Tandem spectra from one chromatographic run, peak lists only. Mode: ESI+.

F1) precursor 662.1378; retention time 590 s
mz = [87.050, 89.066, 99.085, 115.081, 117.096, 133.091, 157.127, 175.137, 177.118, 186.128, 233.179, 319.176, 389.253, 432.274, 435.260, 447.293, 461.294, 490.317, 491.318, 505.336, 519.336, 549.367, 551.343, 563.379, 609.385, 621.423, 623.400, 659.108];
relInt = [327, 221, 291, 431, 999, 440, 441, 593, 216, 246, 353, 200, 473, 244, 278, 682, 275, 215, 232, 460, 230, 230, 250, 486, 319, 410, 220, 251];

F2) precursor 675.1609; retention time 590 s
mz = [99.086, 115.080, 117.096, 133.090, 157.127, 175.137, 177.117, 233.179, 313.201, 331.211, 380.251, 389.253, 396.245, 409.273, 421.247, 425.267, 438.292, 447.296, 479.285, 505.338, 541.350, 563.377, 595.368, 621.419, 653.412, 672.777, 673.112, 673.448];
relInt = [396, 349, 999, 343, 414, 720, 251, 376, 302, 264, 258, 637, 237, 287, 264, 273, 264, 620, 288, 651, 290, 475, 282, 534, 421, 600, 713, 635];

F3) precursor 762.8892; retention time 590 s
mz = [108.091, 115.081, 117.096, 157.110, 157.127, 175.137, 186.130, 233.178, 371.245, 380.248, 389.253, 409.270, 438.292, 438.795, 447.295, 467.313, 467.810, 496.333, 505.336, 525.355, 525.856, 554.375, 563.379, 583.396, 621.419, 679.461, 737.502, 738.504];
relInt = [296, 342, 999, 308, 551, 946, 372, 657, 297, 407, 526, 568, 778, 316, 819, 646, 394, 640, 752, 579, 307, 415, 733, 330, 698, 712, 927, 335];

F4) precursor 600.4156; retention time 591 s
mz = [89.065, 115.081, 117.096, 175.138, 233.178, 313.199, 331.212, 361.220, 371.241, 380.251, 389.254, 395.251, 409.271, 419.262, 424.276, 438.288, 447.295, 453.298, 477.305, 482.318, 482.820, 491.317, 505.340, 506.340, 535.350, 563.375, 593.393, 600.407];
relInt = [23, 35, 53, 38, 27, 28, 25, 34, 27, 23, 74, 47, 25, 52, 37, 31, 86, 48, 43, 32, 23, 24, 82, 23, 29, 46, 57, 999];

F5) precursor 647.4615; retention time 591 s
mz = [87.050, 89.066, 99.086, 115.081, 117.096, 133.090, 157.126, 175.137, 233.179, 313.204, 389.254, 405.247, 419.265, 433.280, 447.293, 449.274, 477.305, 491.319, 505.335, 535.341, 563.376, 565.359, 579.372, 593.387, 621.421, 623.399, 637.413, 644.431];
relInt = [407, 258, 421, 408, 999, 278, 457, 747, 498, 258, 438, 281, 347, 292, 449, 306, 421, 279, 511, 281, 531, 292, 280, 283, 419, 334, 230, 379];

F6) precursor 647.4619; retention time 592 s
mz = [87.050, 89.065, 99.085, 115.080, 117.096, 133.091, 157.128, 175.137, 177.119, 233.178, 389.253, 391.232, 419.262, 447.294, 449.276, 468.306, 477.306, 491.321, 505.335, 521.329, 563.378, 593.386, 607.403, 621.422, 623.403, 637.413, 644.100, 644.434];
relInt = [327, 264, 497, 368, 999, 328, 404, 783, 282, 338, 537, 362, 317, 528, 327, 224, 295, 278, 541, 241, 394, 227, 257, 366, 234, 236, 260, 262];

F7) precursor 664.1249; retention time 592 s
mz = [115.081, 117.096, 133.091, 157.127, 175.138, 233.178, 319.178, 331.214, 371.245, 377.217, 380.251, 389.255, 403.252, 409.271, 432.271, 435.258, 438.291, 447.296, 461.292, 490.314, 493.300, 505.338, 519.337, 551.344, 563.380, 609.386, 621.421, 664.116];
relInt = [73, 158, 95, 81, 94, 70, 62, 58, 59, 66, 59, 160, 91, 68, 95, 99, 60, 186, 72, 74, 72, 161, 83, 60, 147, 76, 121, 999];

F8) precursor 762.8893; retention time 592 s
mz = [99.086, 108.092, 115.081, 117.096, 157.110, 157.127, 175.138, 186.130, 233.179, 380.250, 389.256, 409.271, 438.291, 438.793, 447.295, 467.312, 467.816, 496.333, 496.835, 505.337, 525.355, 525.855, 554.375, 563.379, 583.395, 621.421, 679.463, 737.505];
relInt = [354, 306, 369, 999, 275, 506, 670, 342, 488, 363, 529, 559, 586, 324, 719, 605, 280, 575, 304, 632, 405, 274, 362, 594, 284, 608, 623, 750];

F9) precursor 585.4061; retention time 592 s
mz = [117.095, 157.110, 157.126, 175.139, 313.198, 331.211, 371.244, 373.238, 375.240, 380.249, 389.254, 402.260, 409.272, 431.283, 433.276, 438.288, 447.296, 448.294, 460.301, 467.317, 491.321, 492.323, 505.337, 506.340, 549.368, 563.378, 564.383, 582.369];
relInt = [686, 251, 214, 422, 307, 185, 244, 259, 453, 390, 797, 342, 241, 535, 581, 200, 999, 209, 351, 263, 448, 217, 795, 242, 430, 627, 250, 240];

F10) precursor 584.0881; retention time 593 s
mz = [117.096, 157.108, 157.128, 175.137, 313.203, 317.198, 331.215, 373.241, 375.239, 380.249, 389.254, 402.262, 429.282, 431.278, 433.280, 438.292, 447.296, 448.298, 460.306, 460.803, 489.326, 491.324, 505.337, 506.337, 518.341, 549.361, 563.381, 582.376];
relInt = [537, 419, 321, 457, 541, 343, 475, 462, 746, 307, 802, 511, 347, 401, 678, 358, 897, 385, 468, 350, 357, 610, 999, 310, 317, 562, 678, 376];

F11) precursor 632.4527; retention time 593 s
mz = [87.050, 99.086, 108.091, 115.080, 117.096, 133.091, 157.127, 175.137, 233.180, 313.202, 331.213, 375.238, 389.252, 405.249, 419.263, 433.276, 447.297, 463.290, 475.306, 477.305, 505.338, 521.333, 563.375, 593.388, 607.400, 621.419, 629.426, 629.762];
relInt = [480, 402, 325, 419, 999, 370, 546, 890, 454, 283, 418, 309, 685, 450, 275, 304, 656, 351, 313, 293, 719, 306, 547, 298, 307, 611, 546, 362];

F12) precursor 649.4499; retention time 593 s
mz = [99.086, 115.080, 117.096, 133.092, 157.127, 175.137, 177.117, 233.178, 313.201, 371.243, 380.250, 381.240, 389.253, 391.233, 409.271, 410.262, 438.288, 439.281, 447.295, 449.275, 468.300, 497.320, 505.336, 507.316, 563.378, 565.358, 621.420, 623.400];
relInt = [306, 394, 637, 306, 361, 589, 286, 333, 271, 312, 312, 330, 991, 466, 575, 416, 298, 425, 999, 422, 498, 356, 843, 358, 655, 307, 623, 487];

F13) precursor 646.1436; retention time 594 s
mz = [99.086, 115.080, 117.096, 133.091, 157.127, 175.137, 177.117, 233.179, 313.202, 371.245, 380.252, 389.254, 391.230, 410.260, 439.281, 447.295, 449.277, 468.303, 497.321, 505.339, 507.315, 563.377, 565.357, 621.419, 623.394, 643.428, 643.765, 644.097];
relInt = [378, 428, 999, 352, 435, 801, 363, 455, 343, 316, 318, 781, 497, 343, 430, 922, 525, 352, 350, 759, 491, 640, 449, 678, 493, 348, 370, 327];

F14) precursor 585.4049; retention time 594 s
mz = [81.037, 117.096, 175.138, 186.127, 313.203, 344.222, 371.241, 373.243, 375.239, 389.251, 402.261, 409.271, 431.284, 431.782, 433.279, 438.289, 447.295, 448.300, 460.303, 460.802, 467.312, 489.324, 491.324, 505.336, 549.366, 563.378, 582.383, 585.397];
relInt = [16, 45, 27, 20, 30, 17, 16, 32, 39, 61, 28, 17, 43, 17, 40, 18, 53, 23, 19, 21, 20, 16, 36, 74, 31, 59, 19, 999];

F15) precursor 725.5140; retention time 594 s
mz = [87.050, 89.066, 99.085, 108.090, 115.079, 117.095, 133.091, 157.128, 175.138, 177.116, 233.178, 424.273, 447.291, 463.290, 477.308, 505.335, 535.350, 563.376, 621.418, 651.431, 679.459, 695.453, 709.476, 711.455, 721.808, 722.145, 722.477, 723.481];
relInt = [267, 257, 416, 190, 533, 999, 561, 576, 804, 316, 422, 190, 310, 189, 197, 308, 208, 256, 249, 221, 300, 185, 190, 193, 282, 401, 468, 259];

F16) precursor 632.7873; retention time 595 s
mz = [87.049, 99.086, 115.080, 117.096, 133.090, 157.126, 175.137, 233.178, 313.201, 331.212, 347.206, 371.243, 389.253, 405.248, 417.266, 433.277, 446.287, 447.294, 463.290, 475.308, 491.320, 504.330, 505.336, 521.331, 535.348, 563.376, 579.372, 621.420];
relInt = [308, 265, 296, 990, 295, 424, 791, 400, 301, 375, 320, 267, 806, 450, 348, 268, 337, 999, 471, 289, 288, 271, 741, 381, 287, 700, 444, 718];

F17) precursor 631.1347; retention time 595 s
mz = [99.085, 115.080, 117.096, 133.092, 157.126, 175.137, 186.129, 233.178, 313.201, 331.212, 347.205, 380.253, 388.247, 389.253, 405.248, 409.269, 417.264, 438.293, 446.287, 447.293, 463.288, 475.310, 491.319, 505.336, 521.329, 563.378, 579.373, 621.419];
relInt = [290, 324, 999, 268, 432, 647, 270, 293, 276, 317, 353, 264, 345, 749, 411, 318, 286, 336, 390, 920, 456, 356, 304, 771, 407, 836, 476, 541];

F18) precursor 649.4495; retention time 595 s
mz = [117.096, 133.091, 175.137, 177.118, 233.178, 313.201, 333.191, 351.230, 380.249, 381.238, 389.254, 391.232, 409.269, 410.260, 410.762, 438.291, 439.281, 439.783, 447.293, 449.273, 468.303, 497.324, 505.338, 507.318, 563.378, 565.358, 621.420, 623.400];
relInt = [766, 323, 483, 308, 298, 405, 300, 300, 319, 377, 855, 435, 374, 610, 353, 376, 517, 309, 999, 461, 503, 430, 787, 339, 716, 312, 681, 475];

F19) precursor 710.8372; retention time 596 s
mz = [87.050, 89.066, 99.086, 115.080, 117.097, 133.090, 157.127, 175.138, 177.118, 186.128, 233.178, 377.218, 389.249, 405.249, 419.264, 447.289, 477.301, 505.328, 521.330, 549.362, 563.369, 579.370, 593.387, 651.427, 681.441, 695.454, 707.469, 707.799];
relInt = [277, 242, 501, 472, 999, 574, 543, 870, 379, 276, 552, 270, 247, 247, 473, 309, 252, 297, 242, 260, 250, 266, 307, 278, 282, 308, 552, 395];

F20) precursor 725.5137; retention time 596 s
mz = [87.048, 89.065, 99.086, 108.090, 115.080, 117.096, 133.091, 157.127, 175.137, 177.116, 233.178, 331.209, 371.236, 389.251, 440.271, 447.293, 469.294, 505.335, 563.378, 567.337, 621.419, 625.379, 679.464, 683.419, 721.807, 722.145, 722.483, 723.485];
relInt = [277, 216, 445, 268, 309, 999, 362, 498, 668, 254, 381, 209, 245, 323, 248, 464, 211, 374, 509, 238, 348, 240, 348, 233, 455, 425, 450, 275];

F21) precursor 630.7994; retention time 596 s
mz = [99.087, 115.081, 117.096, 133.091, 157.125, 175.137, 233.178, 313.202, 331.212, 347.207, 388.247, 389.252, 405.249, 409.271, 417.267, 438.291, 446.288, 447.297, 448.300, 463.289, 475.308, 504.333, 505.337, 521.333, 563.378, 579.374, 621.419, 622.425];
relInt = [335, 283, 845, 273, 426, 620, 339, 274, 259, 324, 304, 817, 525, 370, 427, 246, 351, 999, 273, 491, 388, 292, 934, 391, 721, 468, 630, 310];

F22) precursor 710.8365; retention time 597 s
mz = [87.050, 89.066, 99.086, 115.080, 117.096, 133.091, 157.109, 157.127, 175.137, 177.116, 233.178, 313.201, 349.188, 389.247, 419.265, 433.277, 447.292, 505.334, 549.360, 563.376, 581.353, 621.415, 651.425, 665.442, 679.461, 697.438, 707.469, 707.804];
relInt = [220, 229, 328, 306, 999, 459, 181, 302, 690, 249, 337, 210, 225, 388, 200, 177, 376, 349, 185, 382, 188, 254, 174, 184, 327, 193, 366, 280];

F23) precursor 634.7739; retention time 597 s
mz = [115.080, 117.096, 133.091, 157.127, 175.138, 313.202, 331.211, 347.208, 359.225, 380.248, 388.246, 389.254, 405.248, 409.271, 417.267, 438.291, 446.289, 446.791, 447.294, 463.290, 467.313, 475.310, 504.331, 505.337, 521.332, 563.379, 579.372, 621.419];
relInt = [296, 527, 319, 274, 435, 288, 286, 315, 288, 414, 427, 758, 520, 418, 579, 329, 577, 264, 999, 436, 330, 403, 310, 804, 307, 750, 457, 585];

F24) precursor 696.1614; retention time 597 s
mz = [87.051, 89.066, 99.086, 115.080, 117.096, 133.091, 157.126, 175.137, 233.179, 389.253, 405.247, 419.263, 433.280, 447.294, 449.272, 463.288, 475.308, 491.320, 505.331, 521.330, 563.376, 621.417, 623.403, 651.429, 681.444, 692.793, 693.131, 693.461];
relInt = [315, 267, 436, 323, 999, 454, 436, 881, 320, 292, 259, 453, 255, 272, 307, 295, 268, 234, 265, 249, 318, 239, 251, 368, 246, 241, 315, 248];

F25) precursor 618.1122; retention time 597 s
mz = [87.050, 108.091, 115.081, 117.096, 157.127, 175.137, 186.129, 233.178, 313.200, 331.215, 361.225, 366.233, 389.254, 395.255, 409.272, 419.263, 424.274, 438.291, 447.294, 448.299, 453.295, 477.304, 482.316, 505.336, 506.338, 535.349, 563.375, 593.388];
relInt = [322, 251, 505, 928, 432, 643, 304, 468, 281, 307, 476, 266, 840, 269, 294, 767, 443, 250, 999, 283, 448, 537, 269, 923, 270, 531, 858, 557];

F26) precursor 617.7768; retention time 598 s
mz = [87.050, 99.086, 115.080, 117.096, 157.128, 175.137, 233.178, 313.202, 331.213, 361.222, 366.233, 380.247, 389.254, 395.254, 419.264, 424.274, 438.290, 447.295, 453.295, 453.797, 477.305, 482.318, 505.336, 506.338, 535.345, 563.379, 564.382, 593.386];
relInt = [291, 322, 290, 816, 289, 497, 242, 348, 299, 387, 263, 255, 780, 267, 584, 400, 244, 999, 337, 230, 565, 287, 749, 240, 317, 678, 230, 552];

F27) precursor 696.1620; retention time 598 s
mz = [87.049, 99.086, 115.080, 117.097, 133.091, 157.127, 175.137, 177.117, 233.179, 389.253, 396.241, 419.264, 421.241, 438.292, 447.295, 491.320, 505.337, 563.378, 593.386, 595.370, 607.407, 621.422, 623.401, 651.432, 653.408, 679.460, 681.435, 693.133];
relInt = [294, 435, 355, 999, 441, 418, 772, 200, 498, 326, 194, 231, 196, 217, 503, 247, 422, 415, 203, 200, 212, 327, 216, 217, 248, 305, 211, 221];

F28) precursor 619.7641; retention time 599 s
mz = [99.086, 117.096, 157.127, 175.137, 233.178, 331.211, 361.222, 366.234, 371.244, 380.248, 389.253, 395.254, 409.270, 419.265, 424.275, 433.279, 438.292, 447.295, 453.296, 467.311, 477.305, 482.316, 505.337, 511.340, 535.346, 563.377, 564.383, 593.389];
relInt = [258, 615, 287, 508, 249, 302, 370, 289, 287, 362, 808, 384, 264, 610, 555, 254, 314, 999, 426, 281, 427, 358, 749, 263, 453, 726, 267, 614];

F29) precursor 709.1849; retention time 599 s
mz = [99.086, 115.080, 117.097, 133.091, 157.127, 175.137, 186.128, 233.178, 313.203, 349.185, 371.246, 389.251, 407.229, 418.257, 438.289, 447.292, 476.300, 505.336, 534.345, 563.372, 581.351, 621.419, 639.392, 679.461, 697.435, 706.799, 707.137, 707.471];
relInt = [375, 317, 999, 272, 426, 729, 212, 434, 236, 275, 211, 521, 269, 239, 214, 599, 323, 666, 312, 627, 215, 527, 265, 422, 327, 679, 688, 697];

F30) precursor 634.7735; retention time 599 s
mz = [99.085, 117.096, 157.108, 175.137, 233.178, 347.208, 359.225, 380.252, 388.247, 389.254, 405.249, 409.271, 417.266, 438.289, 445.280, 446.287, 447.295, 448.300, 463.290, 467.311, 475.308, 504.332, 505.338, 521.331, 563.379, 579.372, 621.421, 622.423];
relInt = [292, 679, 357, 431, 286, 333, 318, 309, 298, 999, 498, 416, 480, 316, 294, 468, 902, 343, 465, 331, 561, 302, 818, 332, 705, 343, 754, 293];

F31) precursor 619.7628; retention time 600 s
mz = [99.086, 117.096, 175.138, 233.179, 313.202, 331.210, 361.223, 366.236, 371.245, 380.250, 389.255, 395.253, 409.270, 419.264, 424.276, 438.291, 447.294, 453.295, 453.798, 477.305, 482.318, 482.820, 505.336, 511.339, 535.349, 563.379, 593.390, 619.754];
relInt = [32, 77, 48, 28, 47, 26, 45, 38, 27, 27, 87, 32, 37, 61, 56, 33, 106, 45, 26, 62, 37, 28, 79, 28, 47, 75, 61, 999];

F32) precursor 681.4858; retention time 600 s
mz = [87.050, 99.086, 108.091, 115.080, 117.096, 133.091, 157.127, 175.138, 233.180, 389.254, 405.250, 419.265, 433.279, 446.287, 447.293, 491.323, 505.335, 521.333, 549.363, 551.344, 563.376, 593.389, 621.417, 637.416, 651.433, 665.442, 678.453, 679.456];
relInt = [266, 432, 247, 412, 999, 388, 592, 877, 398, 380, 280, 323, 238, 244, 487, 272, 441, 257, 252, 241, 367, 240, 442, 268, 319, 251, 325, 525];

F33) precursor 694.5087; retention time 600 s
mz = [87.050, 99.085, 115.080, 117.097, 133.091, 157.127, 175.138, 233.179, 313.201, 363.203, 380.251, 389.255, 409.272, 425.267, 447.295, 454.290, 479.282, 483.307, 505.335, 512.329, 541.348, 563.380, 621.420, 653.412, 679.460, 692.125, 692.462, 692.798];
relInt = [312, 409, 381, 999, 353, 438, 822, 490, 283, 339, 269, 552, 307, 301, 787, 388, 264, 317, 528, 288, 283, 565, 599, 313, 548, 594, 686, 599];

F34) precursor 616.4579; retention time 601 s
mz = [115.081, 117.096, 157.127, 175.138, 233.179, 313.203, 331.212, 361.222, 366.234, 380.249, 389.255, 395.254, 409.268, 419.265, 424.276, 438.292, 447.297, 453.296, 453.797, 467.309, 477.306, 482.316, 505.338, 506.342, 511.337, 535.347, 563.377, 593.390];
relInt = [223, 646, 338, 584, 386, 359, 330, 322, 242, 237, 729, 369, 281, 562, 390, 357, 999, 411, 215, 224, 664, 317, 842, 220, 290, 532, 585, 596];

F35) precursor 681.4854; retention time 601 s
mz = [87.050, 89.065, 99.086, 115.080, 117.096, 133.091, 157.127, 175.138, 233.179, 377.217, 389.254, 403.250, 432.276, 433.280, 435.259, 447.294, 461.293, 490.316, 491.319, 505.338, 551.345, 563.378, 607.403, 609.384, 621.420, 665.445, 667.427, 679.461];
relInt = [340, 267, 453, 342, 999, 352, 407, 771, 353, 274, 497, 251, 280, 298, 304, 625, 280, 270, 263, 605, 246, 499, 253, 326, 555, 287, 318, 589];

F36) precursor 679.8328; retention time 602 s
mz = [87.050, 99.086, 115.080, 117.096, 133.091, 157.128, 175.138, 233.179, 371.245, 377.218, 380.249, 389.254, 403.253, 432.274, 435.258, 447.296, 461.296, 490.318, 505.337, 551.342, 563.379, 607.404, 609.384, 621.420, 667.428, 677.446, 677.787, 678.118];
relInt = [223, 378, 272, 999, 217, 291, 644, 397, 225, 248, 215, 473, 246, 230, 242, 579, 258, 254, 468, 215, 399, 246, 227, 445, 310, 393, 298, 303];

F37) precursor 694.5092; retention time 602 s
mz = [99.086, 115.080, 117.096, 133.091, 157.126, 175.138, 186.129, 233.178, 305.160, 313.202, 363.202, 389.253, 409.274, 421.245, 425.265, 447.295, 454.287, 483.306, 505.336, 512.325, 563.380, 595.369, 621.422, 653.412, 679.462, 692.125, 692.460, 692.792];
relInt = [378, 334, 999, 322, 391, 777, 310, 437, 292, 287, 316, 629, 282, 333, 310, 695, 371, 278, 697, 284, 643, 321, 647, 316, 589, 826, 950, 701];

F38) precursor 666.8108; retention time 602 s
mz = [87.050, 99.086, 108.090, 115.080, 117.096, 133.091, 157.127, 175.138, 233.179, 313.202, 389.255, 391.233, 419.263, 433.282, 447.295, 449.275, 477.307, 491.322, 505.336, 535.350, 563.380, 565.360, 593.387, 621.420, 623.401, 651.430, 663.447, 663.783];
relInt = [350, 410, 277, 390, 999, 314, 418, 959, 441, 267, 425, 270, 363, 291, 582, 314, 309, 302, 559, 357, 517, 290, 374, 409, 307, 346, 606, 308];

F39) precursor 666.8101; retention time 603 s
mz = [87.050, 99.086, 115.081, 117.096, 133.091, 157.127, 175.138, 233.178, 313.201, 389.254, 391.236, 419.263, 433.281, 439.279, 447.294, 449.275, 468.301, 491.324, 497.325, 505.335, 507.318, 549.365, 563.380, 565.361, 621.421, 623.401, 651.431, 663.450];
relInt = [371, 419, 546, 999, 307, 343, 692, 487, 257, 574, 318, 272, 284, 244, 572, 319, 244, 282, 247, 565, 276, 282, 417, 280, 526, 365, 269, 434];

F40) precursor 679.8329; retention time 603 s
mz = [87.050, 99.086, 115.081, 117.097, 133.091, 157.127, 175.138, 233.178, 377.218, 389.255, 403.255, 409.269, 432.274, 435.260, 438.291, 447.295, 461.295, 490.315, 493.302, 505.336, 551.342, 563.378, 609.387, 621.419, 667.427, 677.450, 677.785, 678.120];
relInt = [315, 386, 291, 999, 420, 340, 793, 400, 360, 563, 334, 304, 386, 341, 326, 740, 333, 319, 282, 634, 327, 633, 352, 617, 408, 823, 689, 541];

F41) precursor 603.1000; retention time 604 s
mz = [117.097, 157.128, 175.139, 233.177, 313.201, 331.214, 373.239, 375.238, 380.251, 389.255, 402.265, 409.269, 431.283, 433.282, 438.290, 447.297, 448.301, 460.302, 467.310, 489.321, 489.828, 491.322, 505.338, 506.344, 518.349, 549.363, 563.379, 564.381];
relInt = [644, 265, 498, 229, 286, 246, 255, 612, 285, 930, 384, 380, 308, 717, 288, 999, 231, 482, 258, 325, 234, 738, 838, 294, 294, 544, 772, 228];

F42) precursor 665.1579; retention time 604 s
mz = [99.087, 115.080, 117.096, 157.127, 175.138, 233.179, 389.255, 391.234, 405.250, 409.272, 410.262, 419.264, 433.281, 438.290, 439.285, 447.296, 468.303, 497.324, 505.338, 507.319, 563.378, 565.359, 621.421, 623.405, 662.950, 663.112, 663.200, 663.446];
relInt = [402, 338, 999, 401, 732, 450, 556, 512, 300, 352, 356, 292, 332, 286, 318, 811, 298, 317, 674, 347, 603, 332, 570, 312, 369, 336, 595, 694];

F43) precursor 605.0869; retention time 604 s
mz = [117.096, 157.109, 157.128, 175.138, 313.203, 331.213, 371.243, 373.244, 375.238, 389.255, 402.262, 409.273, 431.281, 431.786, 433.279, 438.292, 447.296, 448.304, 460.304, 460.806, 467.315, 489.325, 491.322, 505.339, 549.361, 563.380, 603.415, 605.080];
relInt = [52, 23, 24, 32, 25, 24, 22, 24, 41, 79, 33, 23, 35, 20, 58, 25, 75, 22, 33, 20, 22, 32, 42, 64, 46, 50, 29, 999];

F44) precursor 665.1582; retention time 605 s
mz = [87.050, 99.086, 115.081, 117.096, 133.092, 157.127, 175.138, 233.179, 313.202, 389.254, 391.232, 409.272, 433.282, 439.283, 447.294, 449.276, 497.325, 505.337, 507.317, 563.378, 565.357, 621.420, 623.403, 662.776, 662.947, 663.108, 663.201, 663.447];
relInt = [347, 356, 433, 999, 311, 429, 692, 389, 307, 608, 370, 318, 291, 344, 855, 375, 298, 763, 340, 542, 329, 595, 437, 342, 334, 340, 428, 570];

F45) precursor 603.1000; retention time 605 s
mz = [115.081, 117.096, 157.126, 175.137, 186.128, 313.205, 331.212, 344.217, 351.227, 373.241, 375.238, 380.248, 389.254, 402.263, 409.270, 431.279, 433.278, 434.281, 438.293, 447.296, 460.304, 467.309, 489.325, 491.320, 505.338, 506.342, 549.361, 563.381];
relInt = [211, 479, 252, 408, 253, 243, 252, 199, 221, 266, 426, 242, 633, 316, 270, 486, 714, 209, 241, 999, 320, 209, 395, 546, 705, 196, 445, 658];

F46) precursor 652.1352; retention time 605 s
mz = [87.049, 99.087, 115.081, 117.096, 157.127, 175.137, 233.177, 347.208, 375.236, 389.254, 405.249, 417.265, 419.264, 433.280, 446.288, 447.295, 463.290, 475.309, 491.322, 505.336, 521.332, 549.364, 563.379, 579.374, 621.422, 622.423, 637.413, 649.106];
relInt = [303, 413, 396, 999, 431, 653, 381, 285, 280, 712, 373, 369, 324, 329, 352, 757, 474, 354, 352, 727, 319, 271, 581, 344, 581, 270, 453, 313];

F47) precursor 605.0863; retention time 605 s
mz = [117.096, 175.137, 313.201, 331.213, 351.229, 371.243, 373.240, 375.238, 380.250, 389.254, 402.263, 409.269, 431.282, 433.282, 438.292, 447.294, 448.299, 460.303, 460.806, 467.309, 489.323, 491.320, 496.335, 505.339, 506.339, 549.362, 563.376, 605.078];
relInt = [37, 27, 22, 27, 22, 25, 39, 41, 21, 67, 34, 31, 63, 59, 26, 95, 21, 34, 21, 20, 32, 44, 23, 68, 20, 43, 62, 999];

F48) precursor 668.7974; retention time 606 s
mz = [99.086, 117.096, 133.091, 157.127, 175.138, 186.129, 233.181, 313.202, 380.248, 381.240, 389.254, 391.235, 409.270, 410.263, 438.291, 439.280, 447.295, 449.276, 467.310, 468.303, 497.322, 505.338, 507.318, 526.346, 563.378, 565.359, 621.422, 623.402];
relInt = [317, 783, 342, 376, 635, 315, 292, 329, 359, 338, 772, 341, 466, 472, 414, 556, 999, 414, 405, 537, 419, 832, 292, 306, 629, 289, 759, 432];

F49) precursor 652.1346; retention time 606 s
mz = [99.086, 115.080, 117.096, 133.091, 157.127, 175.137, 233.179, 313.203, 331.212, 347.205, 380.249, 388.247, 389.254, 405.249, 417.267, 433.280, 446.286, 447.294, 463.290, 475.308, 477.306, 504.331, 505.335, 521.332, 563.378, 579.373, 621.421, 637.415];
relInt = [447, 436, 999, 322, 431, 658, 435, 295, 282, 322, 301, 390, 800, 473, 343, 284, 281, 856, 475, 309, 283, 307, 870, 388, 546, 415, 677, 591];

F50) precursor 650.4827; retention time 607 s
mz = [99.085, 115.080, 117.096, 133.091, 157.127, 175.137, 233.178, 313.203, 347.206, 380.249, 388.246, 389.254, 405.248, 409.268, 417.268, 438.291, 446.287, 446.789, 447.295, 463.290, 475.308, 504.329, 505.336, 521.333, 563.379, 579.372, 621.419, 637.413];
relInt = [371, 384, 999, 336, 462, 668, 492, 244, 299, 307, 296, 650, 514, 260, 351, 277, 449, 246, 881, 403, 346, 298, 739, 363, 670, 415, 621, 526];

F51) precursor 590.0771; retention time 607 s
mz = [117.095, 157.108, 175.137, 233.178, 313.202, 331.214, 351.231, 371.245, 380.248, 389.254, 390.256, 409.271, 409.772, 429.282, 438.292, 438.792, 447.294, 448.300, 467.309, 467.813, 496.333, 503.320, 505.336, 506.341, 563.378, 564.380, 587.550, 588.552];
relInt = [472, 170, 314, 241, 329, 268, 179, 270, 281, 889, 220, 384, 181, 200, 351, 160, 999, 273, 380, 181, 184, 223, 859, 213, 785, 177, 575, 295];

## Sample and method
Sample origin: Mus musculus
MS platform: impact
Infection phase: post
Time: day 21 post-infection
Material: feces
Method: LC-MS C18 positive ESI, maXis Impact
Latitude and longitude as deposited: 32.84 N, 117.26 W
Health: Chagas disease (infected)
Extract: 50% methanol
Treatment: Trypanosoma cruzi infection (CL+Luc)
Tags: Chagas, fecal, Trypanosoma cruzi
MassIVE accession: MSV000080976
